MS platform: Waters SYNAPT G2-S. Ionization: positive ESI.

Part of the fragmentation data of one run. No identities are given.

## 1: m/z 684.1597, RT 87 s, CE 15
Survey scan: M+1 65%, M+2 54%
strong (>30%): 207.018 221.071 281.035 340.996 341.998 355.049 429.062 430.064
medium (5-30%): 266.984 342.995

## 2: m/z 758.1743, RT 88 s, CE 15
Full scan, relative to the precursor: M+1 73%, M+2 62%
strong (>30%): 281.034 340.997
medium (5-30%): 147.059 221.072 282.036 283.033 355.049 415.012 503.078 758.176

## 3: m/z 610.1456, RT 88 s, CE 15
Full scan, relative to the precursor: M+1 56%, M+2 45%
strong (>30%): 266.982 281.033 355.047
medium (5-30%): 147.058 221.071 221.077 267.979 326.950 356.048 402.961

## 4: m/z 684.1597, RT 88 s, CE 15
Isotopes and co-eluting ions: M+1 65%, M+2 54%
strong (>30%): 147.058 221.072 340.998 355.048 429.062 430.061
medium (5-30%): 266.982 281.033 341.996 342.996

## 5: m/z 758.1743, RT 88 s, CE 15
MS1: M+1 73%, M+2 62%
strong (>30%): 221.070 281.034 340.997 758.175
medium (5-30%): 147.058 282.029 282.037 326.945 415.012 429.064

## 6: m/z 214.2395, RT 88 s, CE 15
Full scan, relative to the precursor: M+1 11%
strong (>30%): 214.241
medium (5-30%): 77.054 79.005 157.920 161.158 162.072 162.844 178.107 178.926 206.861

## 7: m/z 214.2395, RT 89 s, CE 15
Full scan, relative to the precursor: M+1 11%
strong (>30%): 214.240
medium (5-30%): 60.033 136.055 143.062 187.094 196.056
weak (<5%): 112.078 178.976 184.019

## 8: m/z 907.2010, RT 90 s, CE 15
strong (>30%): 207.020 221.073 281.035 340.997 355.049 429.064 430.062
medium (5-30%): 282.035 356.049 907.188

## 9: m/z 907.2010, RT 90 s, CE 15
strong (>30%): 207.019 221.070 266.983 281.031 340.998 341.997 355.046 429.063 430.062 907.199

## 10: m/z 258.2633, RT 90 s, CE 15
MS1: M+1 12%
strong (>30%): 62.998 70.998 96.087 129.836 129.947 171.870 178.870 188.065 205.260 258.263

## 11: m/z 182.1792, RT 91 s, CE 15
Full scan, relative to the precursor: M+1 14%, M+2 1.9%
strong (>30%): 96.064 98.969 100.108 182.181
medium (5-30%): 57.895 81.063 85.080 103.965 106.059 135.072

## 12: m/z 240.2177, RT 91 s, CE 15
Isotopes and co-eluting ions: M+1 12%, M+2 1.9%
strong (>30%): 163.063 240.215
medium (5-30%): 98.969 109.092 146.930 151.065 156.935 176.044 183.058 199.091

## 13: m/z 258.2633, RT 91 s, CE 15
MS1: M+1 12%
strong (>30%): 176.940 197.088 258.264
medium (5-30%): 158.052 161.061 171.078 171.093 182.052 212.061 241.260

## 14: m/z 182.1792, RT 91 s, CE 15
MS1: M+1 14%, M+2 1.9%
strong (>30%): 100.109 154.076 182.181
medium (5-30%): 83.081 122.078 122.090 137.055 147.084 154.057 165.089

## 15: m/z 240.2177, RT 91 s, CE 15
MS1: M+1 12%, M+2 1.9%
strong (>30%): 81.065 121.096 157.062 169.095 171.110 176.080 180.072 226.116 232.748 240.216

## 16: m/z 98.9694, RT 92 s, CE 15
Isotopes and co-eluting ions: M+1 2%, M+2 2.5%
strong (>30%): 55.948 60.970 62.925 64.901 68.065 73.011 83.955 87.946 88.998 93.096

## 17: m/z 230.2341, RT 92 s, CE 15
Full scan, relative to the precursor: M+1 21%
strong (>30%): 63.971 83.055 135.095 149.112 169.167 174.094 186.094 203.088 213.235 230.233

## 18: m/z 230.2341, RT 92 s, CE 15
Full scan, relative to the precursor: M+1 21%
strong (>30%): 91.049 97.069 108.076 147.088 149.074 164.108 188.076 217.160 218.068 230.234

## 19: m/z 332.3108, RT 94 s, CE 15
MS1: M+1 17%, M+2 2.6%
strong (>30%): 91.049 165.104 240.254 262.077 332.312
medium (5-30%): 127.950 197.062 232.141 240.259 262.069

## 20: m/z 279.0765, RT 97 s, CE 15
strong (>30%): 201.036 279.077
medium (5-30%): 66.078 72.059 135.858 142.065 171.026 202.037 237.975 274.929

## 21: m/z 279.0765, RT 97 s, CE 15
strong (>30%): 201.035 279.075
medium (5-30%): 77.034 94.999 170.016 171.024 173.040 183.027 199.024 202.037

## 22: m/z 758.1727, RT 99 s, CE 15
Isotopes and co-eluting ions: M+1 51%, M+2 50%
strong (>30%): 281.033 341.002 503.076 670.892
medium (5-30%): 221.072 266.986 326.942 340.992 341.997 355.047

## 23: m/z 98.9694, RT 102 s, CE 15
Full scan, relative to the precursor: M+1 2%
strong (>30%): 59.944 87.066 88.112 91.997 96.983

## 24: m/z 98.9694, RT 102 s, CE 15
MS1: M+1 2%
strong (>30%): 58.281 58.577 60.097 60.127 68.717 78.962 89.105
medium (5-30%): 59.933 75.447 93.699

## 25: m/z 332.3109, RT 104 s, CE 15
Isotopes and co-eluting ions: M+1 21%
strong (>30%): 97.059 134.134 240.252 332.311
medium (5-30%): 150.055 179.200 193.076 271.304 290.254 297.328

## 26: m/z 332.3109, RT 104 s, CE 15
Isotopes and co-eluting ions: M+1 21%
strong (>30%): 88.074 91.049 238.948 240.254 332.311
medium (5-30%): 107.865 111.070 189.126 253.281 325.935

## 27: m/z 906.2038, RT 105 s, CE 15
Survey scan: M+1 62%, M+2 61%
strong (>30%): 105.063 207.018 221.070 281.035 341.000 355.049 356.050 429.063 430.064 906.205

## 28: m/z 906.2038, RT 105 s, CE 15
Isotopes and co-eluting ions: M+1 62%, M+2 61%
strong (>30%): 221.071 281.037 340.996 355.048 429.063 430.063
medium (5-30%): 207.020 341.998 356.049 906.192

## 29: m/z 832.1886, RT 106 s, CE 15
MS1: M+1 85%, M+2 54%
strong (>30%): 281.036 355.048 355.056 356.051 832.193
medium (5-30%): 207.021 221.067 341.001 357.049 429.061

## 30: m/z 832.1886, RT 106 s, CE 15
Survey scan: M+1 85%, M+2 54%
strong (>30%): 221.070 266.982 281.034 355.047 356.047 832.191
medium (5-30%): 73.043 147.058 207.020 340.994

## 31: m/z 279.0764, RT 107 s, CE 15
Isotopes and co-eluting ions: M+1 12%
strong (>30%): 173.041 201.034 279.076
medium (5-30%): 72.051 78.954 83.001 159.130 230.850 248.771 262.138

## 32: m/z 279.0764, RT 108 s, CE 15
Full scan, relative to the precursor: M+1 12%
strong (>30%): 201.034 279.077
medium (5-30%): 110.053 139.046 145.093 148.899 173.040 174.073 202.038 214.858

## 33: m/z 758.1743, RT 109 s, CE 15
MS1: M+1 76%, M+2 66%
strong (>30%): 221.071 281.034 282.037 340.999 355.050 758.175
medium (5-30%): 73.043 147.055 207.019 415.006

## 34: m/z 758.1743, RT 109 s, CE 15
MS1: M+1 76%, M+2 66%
strong (>30%): 281.034
medium (5-30%): 147.055 207.019 221.071 282.034 283.031 340.996 342.002 355.047 758.169

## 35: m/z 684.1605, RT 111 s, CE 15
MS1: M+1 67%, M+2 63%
strong (>30%): 147.056 266.984 281.030 340.997 355.046 429.060 430.067
medium (5-30%): 207.019 324.966 341.999

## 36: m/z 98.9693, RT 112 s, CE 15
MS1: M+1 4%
strong (>30%): 59.990 62.975 64.059 64.987 68.087 77.009 85.020 85.092 86.030

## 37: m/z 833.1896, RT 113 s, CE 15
strong (>30%): 221.070 281.034 355.048
medium (5-30%): 147.056 266.983 340.997 356.044 356.053 357.043 833.197

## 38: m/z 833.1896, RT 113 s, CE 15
strong (>30%): 221.070 266.984 281.032 340.994 355.048 356.046 357.041 833.186
medium (5-30%): 147.056 416.010

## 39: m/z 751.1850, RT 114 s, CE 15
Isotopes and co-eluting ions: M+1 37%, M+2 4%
strong (>30%): 94.038 105.968 174.911 240.048 285.190 388.811 447.524 448.781 568.509 745.490

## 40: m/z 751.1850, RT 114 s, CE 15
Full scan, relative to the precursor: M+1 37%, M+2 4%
strong (>30%): 190.863 429.114 516.134 540.943 608.987 612.936 615.362 627.623 716.277 751.175

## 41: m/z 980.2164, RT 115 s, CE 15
strong (>30%): 221.071 281.034 340.996 355.050 429.063 430.061 980.217
medium (5-30%): 147.058 207.019 356.050

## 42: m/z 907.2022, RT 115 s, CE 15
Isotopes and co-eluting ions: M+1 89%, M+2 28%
strong (>30%): 221.070 281.033 340.996 341.998 355.048 356.045 429.062 907.189
medium (5-30%): 207.020 430.063

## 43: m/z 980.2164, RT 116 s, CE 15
strong (>30%): 207.019 221.071 281.034 340.997 355.047 429.062
medium (5-30%): 341.999 415.011 503.081 980.220

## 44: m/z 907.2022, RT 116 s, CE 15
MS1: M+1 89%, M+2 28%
strong (>30%): 221.068 281.034 341.001 355.048 429.065 907.196
medium (5-30%): 147.058 356.049 416.009 430.070

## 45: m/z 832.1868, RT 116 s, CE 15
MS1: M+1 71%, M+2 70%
strong (>30%): 221.073 281.033 355.047 356.049
medium (5-30%): 147.056 207.022 266.982 340.994 357.044 832.190

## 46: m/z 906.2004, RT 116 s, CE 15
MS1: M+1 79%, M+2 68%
strong (>30%): 221.069 281.037 340.996 355.049 429.061 430.063 906.197
medium (5-30%): 341.999 356.050 400.959

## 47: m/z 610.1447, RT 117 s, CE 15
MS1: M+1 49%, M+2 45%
strong (>30%): 221.070 266.981 266.988 281.033 355.048
medium (5-30%): 147.056 267.981 282.034 356.051 402.959

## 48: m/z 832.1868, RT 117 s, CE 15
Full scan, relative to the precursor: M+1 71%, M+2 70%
strong (>30%): 221.072 281.035 340.996 355.047 356.048 832.185
medium (5-30%): 207.020 266.982 415.010 429.062

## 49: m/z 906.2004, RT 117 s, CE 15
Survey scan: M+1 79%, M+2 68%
strong (>30%): 221.071 281.033 340.998 355.048 356.049 429.061 455.418 906.205
medium (5-30%): 207.020 282.037

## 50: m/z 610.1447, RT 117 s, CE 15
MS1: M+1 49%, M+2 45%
strong (>30%): 266.984 281.032 281.038 355.042 355.050 356.045 400.961
medium (5-30%): 73.043 221.073 266.978

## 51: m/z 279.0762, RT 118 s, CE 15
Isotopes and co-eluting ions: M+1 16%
strong (>30%): 201.035 279.078
medium (5-30%): 76.075 107.935 150.099 154.072 174.045 178.110 202.031 202.041

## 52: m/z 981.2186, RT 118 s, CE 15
strong (>30%): 207.020 221.071 281.035 340.996 355.049 429.064 503.076 981.220
medium (5-30%): 282.038 431.055

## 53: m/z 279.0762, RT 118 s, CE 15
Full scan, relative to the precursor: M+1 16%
strong (>30%): 201.034 279.076
medium (5-30%): 52.951 129.065 173.042 174.044 202.035 202.040 237.854 248.973

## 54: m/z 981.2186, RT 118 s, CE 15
strong (>30%): 221.071 281.034 340.993 341.001 355.048 429.061 981.222
medium (5-30%): 207.019 282.032 341.997

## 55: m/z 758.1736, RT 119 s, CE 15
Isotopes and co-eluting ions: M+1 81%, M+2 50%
strong (>30%): 281.033 340.997
medium (5-30%): 147.057 221.069 282.035 283.030 326.945 355.047 415.012 503.074

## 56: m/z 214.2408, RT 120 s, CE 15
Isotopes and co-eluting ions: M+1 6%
strong (>30%): 122.139 133.924 133.963 202.071 214.241
medium (5-30%): 68.963 87.054 108.843 120.840 146.086

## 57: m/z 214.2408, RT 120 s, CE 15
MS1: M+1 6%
strong (>30%): 116.924 183.068 214.240
medium (5-30%): 79.106 111.135 122.098 130.165 134.903 192.016 209.755

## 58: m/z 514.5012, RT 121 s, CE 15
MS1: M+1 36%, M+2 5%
strong (>30%): 422.446 514.506
medium (5-30%): 77.034 91.048 164.983 235.048 240.254 329.096 423.448 498.156

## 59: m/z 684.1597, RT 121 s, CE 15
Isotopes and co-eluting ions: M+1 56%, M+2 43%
strong (>30%): 207.020 340.997 429.060
medium (5-30%): 221.071 266.984 281.034 355.050 430.069 431.059 684.159

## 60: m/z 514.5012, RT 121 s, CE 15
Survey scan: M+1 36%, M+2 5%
strong (>30%): 422.445 514.505
medium (5-30%): 240.255 423.441 423.449
weak (<5%): 212.222 241.257 256.095 330.114 454.129

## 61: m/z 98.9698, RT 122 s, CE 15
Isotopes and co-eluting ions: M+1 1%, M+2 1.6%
strong (>30%): 51.033 53.967 64.050 67.930 73.066
medium (5-30%): 51.073 60.009 69.993 92.907

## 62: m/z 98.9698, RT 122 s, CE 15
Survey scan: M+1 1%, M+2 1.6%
strong (>30%): 59.819 70.221 81.710 85.409 93.121

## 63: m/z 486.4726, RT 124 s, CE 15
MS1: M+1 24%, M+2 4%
strong (>30%): 394.420 486.471
medium (5-30%): 212.220 216.865 240.253 241.258 334.274 345.112 394.412 395.419

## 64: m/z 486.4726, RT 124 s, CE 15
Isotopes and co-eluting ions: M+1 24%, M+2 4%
strong (>30%): 394.417 486.475
medium (5-30%): 91.050 212.226 395.419 396.428
weak (<5%): 213.231 229.266 240.252 290.154

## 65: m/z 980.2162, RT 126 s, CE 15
strong (>30%): 221.071 281.035 340.997 355.046 429.063
medium (5-30%): 207.019 356.051 503.073 980.207 980.227

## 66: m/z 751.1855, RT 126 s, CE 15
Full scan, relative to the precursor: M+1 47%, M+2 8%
strong (>30%): 175.088 438.211 479.208 527.364 618.725 654.371 656.454 721.684 734.667 736.307

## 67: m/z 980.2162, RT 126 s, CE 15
strong (>30%): 207.020 221.073 281.033 340.997 355.047 356.049 429.064 503.074 980.215
medium (5-30%): 282.031

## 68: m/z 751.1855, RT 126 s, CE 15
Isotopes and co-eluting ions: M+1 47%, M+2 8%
strong (>30%): 114.887 120.975 208.241 255.217 528.504 542.622 571.151 619.100 636.397 727.523

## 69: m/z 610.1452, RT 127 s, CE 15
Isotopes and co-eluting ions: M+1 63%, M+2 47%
strong (>30%): 221.071 266.984 281.032 355.050 356.046 357.046
medium (5-30%): 222.071 268.985 356.058 400.956

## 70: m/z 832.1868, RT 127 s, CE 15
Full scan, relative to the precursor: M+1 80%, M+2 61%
strong (>30%): 221.071 281.034 355.049 832.188
medium (5-30%): 147.058 207.018 266.981 340.996 356.052 357.044

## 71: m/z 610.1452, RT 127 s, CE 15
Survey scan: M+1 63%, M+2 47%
strong (>30%): 221.070 266.984 355.048 356.047
medium (5-30%): 73.044 147.057 222.070 281.036 283.029 357.050

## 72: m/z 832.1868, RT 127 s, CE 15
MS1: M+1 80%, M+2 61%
strong (>30%): 221.070 281.033 355.049 356.050 832.186
medium (5-30%): 267.983 326.945 340.996 357.047 429.064

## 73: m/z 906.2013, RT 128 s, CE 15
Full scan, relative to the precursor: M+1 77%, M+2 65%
strong (>30%): 221.071 281.036 340.997 355.047 356.047 429.061 906.189 906.204
medium (5-30%): 282.034 431.060

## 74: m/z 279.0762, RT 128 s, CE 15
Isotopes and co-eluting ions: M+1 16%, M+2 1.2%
strong (>30%): 201.033 279.076
medium (5-30%): 133.013 173.041 173.960 183.025 201.038 202.041 223.060 255.165

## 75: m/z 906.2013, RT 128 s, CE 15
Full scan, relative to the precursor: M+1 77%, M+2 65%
strong (>30%): 221.070 281.030 340.998 355.050 429.062 430.064
medium (5-30%): 266.984 281.038 282.033 341.997

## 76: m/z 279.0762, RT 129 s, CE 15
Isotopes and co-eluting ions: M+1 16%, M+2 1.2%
strong (>30%): 201.035 279.076
medium (5-30%): 129.060 163.928 171.024
weak (<5%): 77.034 202.038 263.202

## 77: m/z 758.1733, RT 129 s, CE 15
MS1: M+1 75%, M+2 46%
strong (>30%): 207.021 221.071 281.034 340.999 758.178
medium (5-30%): 147.057 282.034 355.045 429.064 503.077

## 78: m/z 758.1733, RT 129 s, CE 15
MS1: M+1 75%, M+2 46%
strong (>30%): 147.057 281.034 282.035 340.995 758.176
medium (5-30%): 221.069 326.946 355.048 415.011 429.065

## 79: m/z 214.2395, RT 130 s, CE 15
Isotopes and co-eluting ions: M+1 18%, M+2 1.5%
strong (>30%): 88.103 90.872 99.960 103.020 108.126 122.086 142.951 148.851 196.087 214.242

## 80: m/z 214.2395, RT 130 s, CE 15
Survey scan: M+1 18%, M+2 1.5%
strong (>30%): 98.958 125.978 189.045 202.060
medium (5-30%): 214.239

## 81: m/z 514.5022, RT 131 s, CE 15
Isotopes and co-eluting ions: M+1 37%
strong (>30%): 422.447 514.504
medium (5-30%): 240.254 423.448
weak (<5%): 91.048 177.004 226.241 241.259 337.378 424.453

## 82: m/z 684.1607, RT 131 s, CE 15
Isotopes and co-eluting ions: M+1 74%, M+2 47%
strong (>30%): 221.071 281.031 340.997 341.995 355.047 429.065 431.062 684.159
medium (5-30%): 342.994 430.064

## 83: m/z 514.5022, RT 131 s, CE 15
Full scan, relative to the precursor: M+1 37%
strong (>30%): 422.445 514.503
medium (5-30%): 240.255 423.451 424.452
weak (<5%): 226.239 241.257 241.263 268.286

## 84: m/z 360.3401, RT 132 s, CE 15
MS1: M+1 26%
strong (>30%): 360.341
medium (5-30%): 79.050 90.895 91.047 206.974 233.856 248.738 268.283 269.289 270.299

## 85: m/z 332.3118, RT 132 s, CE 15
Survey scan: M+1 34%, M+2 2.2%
strong (>30%): 231.003 332.309
medium (5-30%): 91.048 118.082 119.078 137.033 168.102 169.055 218.049 240.259

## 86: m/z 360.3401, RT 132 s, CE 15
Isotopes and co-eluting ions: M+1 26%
strong (>30%): 268.283 360.340
medium (5-30%): 63.087 91.048 92.053 119.078 269.291
weak (<5%): 123.085 154.098 254.955

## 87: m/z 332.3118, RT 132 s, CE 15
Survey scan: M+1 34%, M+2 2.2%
strong (>30%): 240.255 332.311
medium (5-30%): 91.050 154.080 180.951 241.255 258.261 306.233
weak (<5%): 170.085 195.027

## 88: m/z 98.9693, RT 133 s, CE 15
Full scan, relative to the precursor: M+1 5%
strong (>30%): 56.995 58.020 69.041 76.049 82.083 85.888 86.983 90.094 91.900 96.001

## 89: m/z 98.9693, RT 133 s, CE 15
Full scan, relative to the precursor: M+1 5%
strong (>30%): 50.133 52.143 57.365

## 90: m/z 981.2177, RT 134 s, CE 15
strong (>30%): 221.070 281.033 282.034 340.996 981.222
medium (5-30%): 147.056 207.019 326.950 355.046 429.060

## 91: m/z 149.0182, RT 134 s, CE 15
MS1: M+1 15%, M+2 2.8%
strong (>30%): 57.100 59.876 60.952 74.726 121.025
medium (5-30%): 104.714

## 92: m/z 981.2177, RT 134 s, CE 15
strong (>30%): 221.070 281.034 282.032 340.999 341.999 355.048 429.064 430.060 981.219
medium (5-30%): 207.022

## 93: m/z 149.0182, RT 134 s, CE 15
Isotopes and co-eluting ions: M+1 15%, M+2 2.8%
strong (>30%): 81.720 100.133 107.748 131.507

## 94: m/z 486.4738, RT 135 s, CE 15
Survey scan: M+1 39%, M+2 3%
strong (>30%): 394.417 486.474
medium (5-30%): 212.227 240.255 395.421
weak (<5%): 91.047 395.193 424.100 460.813

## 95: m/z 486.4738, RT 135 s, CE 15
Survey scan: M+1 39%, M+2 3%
strong (>30%): 394.420 486.473
medium (5-30%): 212.224 240.256 394.412 395.416
weak (<5%): 213.228 226.238 241.259 396.426

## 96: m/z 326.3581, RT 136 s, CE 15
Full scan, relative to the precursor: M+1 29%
strong (>30%): 326.359
medium (5-30%): 95.079 156.988 159.974 168.128 184.195 186.211 293.125 296.953 319.213

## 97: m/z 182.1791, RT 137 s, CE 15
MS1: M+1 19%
strong (>30%): 82.009 95.054 168.062 169.052 182.182

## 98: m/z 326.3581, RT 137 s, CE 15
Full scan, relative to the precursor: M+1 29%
strong (>30%): 326.358
medium (5-30%): 284.147 319.359
weak (<5%): 158.966 184.193 186.212 186.965 187.801 199.051 233.020

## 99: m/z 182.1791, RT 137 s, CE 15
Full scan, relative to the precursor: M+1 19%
strong (>30%): 70.991 77.032 91.049 99.977 100.104 100.108 142.026 153.106 154.076 165.092

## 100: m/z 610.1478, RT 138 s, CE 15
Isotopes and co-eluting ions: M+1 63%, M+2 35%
strong (>30%): 221.071 266.983 281.036 355.048 356.049
medium (5-30%): 73.043 282.033 357.044 400.957 610.151

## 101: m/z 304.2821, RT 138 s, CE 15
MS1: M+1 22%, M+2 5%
strong (>30%): 91.049 212.224 304.283
medium (5-30%): 121.054 132.075 180.998 192.156 213.222 248.975 266.982

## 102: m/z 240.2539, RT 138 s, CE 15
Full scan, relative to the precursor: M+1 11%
strong (>30%): 240.257
medium (5-30%): 101.946 105.064 124.996 154.058 157.068 163.016 168.070 199.845 229.133

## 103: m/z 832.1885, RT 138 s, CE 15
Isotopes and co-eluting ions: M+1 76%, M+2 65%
strong (>30%): 221.071 281.033 355.049
medium (5-30%): 266.983 340.995 341.004 356.050 357.046 415.011 832.190

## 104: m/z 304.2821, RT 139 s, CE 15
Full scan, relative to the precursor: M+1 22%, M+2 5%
strong (>30%): 212.224 304.281
medium (5-30%): 91.050 165.127 167.072 213.219 213.226 246.137
weak (<5%): 92.054 248.975

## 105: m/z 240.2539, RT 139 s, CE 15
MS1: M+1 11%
strong (>30%): 240.250 240.255
medium (5-30%): 84.075 131.049 138.083 140.957 158.969 162.034 163.062 213.023

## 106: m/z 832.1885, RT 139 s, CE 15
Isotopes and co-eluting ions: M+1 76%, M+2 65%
strong (>30%): 221.071 266.984 281.034 355.048 356.046
medium (5-30%): 207.022 340.992 341.000 342.989 357.045

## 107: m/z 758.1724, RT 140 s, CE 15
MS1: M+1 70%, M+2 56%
strong (>30%): 281.035 282.033 340.996 758.175
medium (5-30%): 147.057 207.019 221.071 283.031 341.997 503.076

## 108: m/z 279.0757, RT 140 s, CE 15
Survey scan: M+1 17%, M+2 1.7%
strong (>30%): 201.034 279.076
medium (5-30%): 128.051 133.014 134.089 154.069 171.024 191.046 202.036
weak (<5%): 173.045

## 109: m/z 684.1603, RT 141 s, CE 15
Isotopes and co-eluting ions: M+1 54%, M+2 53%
strong (>30%): 221.071 266.983 340.997 341.995 355.050 429.063 430.064 684.158
medium (5-30%): 281.032 431.060

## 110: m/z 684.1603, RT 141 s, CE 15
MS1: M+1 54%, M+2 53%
strong (>30%): 147.058 207.019 221.070 266.984 340.996 341.998 355.047 429.061 684.165
medium (5-30%): 73.042

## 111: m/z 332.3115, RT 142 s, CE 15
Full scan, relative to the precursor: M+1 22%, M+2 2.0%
strong (>30%): 240.254 332.311
medium (5-30%): 91.049 241.257

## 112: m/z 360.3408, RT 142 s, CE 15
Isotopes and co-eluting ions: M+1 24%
strong (>30%): 268.284 360.340
medium (5-30%): 91.049 269.285

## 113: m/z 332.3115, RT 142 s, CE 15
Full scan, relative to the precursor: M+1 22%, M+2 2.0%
strong (>30%): 240.254 332.311
medium (5-30%): 91.049 241.257

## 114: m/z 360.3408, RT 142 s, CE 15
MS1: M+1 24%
strong (>30%): 268.284 360.341
medium (5-30%): 91.049 269.289

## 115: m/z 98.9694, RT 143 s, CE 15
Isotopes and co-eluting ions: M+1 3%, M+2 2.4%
strong (>30%): 51.992 56.008 58.947 65.949 80.000
medium (5-30%): 56.918 80.954 82.906

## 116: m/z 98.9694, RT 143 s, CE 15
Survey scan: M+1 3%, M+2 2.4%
strong (>30%): 53.062 71.748 72.758 76.760 82.607 89.138

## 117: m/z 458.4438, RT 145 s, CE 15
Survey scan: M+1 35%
strong (>30%): 458.444
medium (5-30%): 91.047 212.225 366.382 366.390 367.391 415.133
weak (<5%): 58.062 198.211 369.423

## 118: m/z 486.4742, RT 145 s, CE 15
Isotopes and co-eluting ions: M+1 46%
strong (>30%): 486.474
medium (5-30%): 91.049 129.040 212.224 240.256 394.417 395.417 478.763
weak (<5%): 234.285 352.083
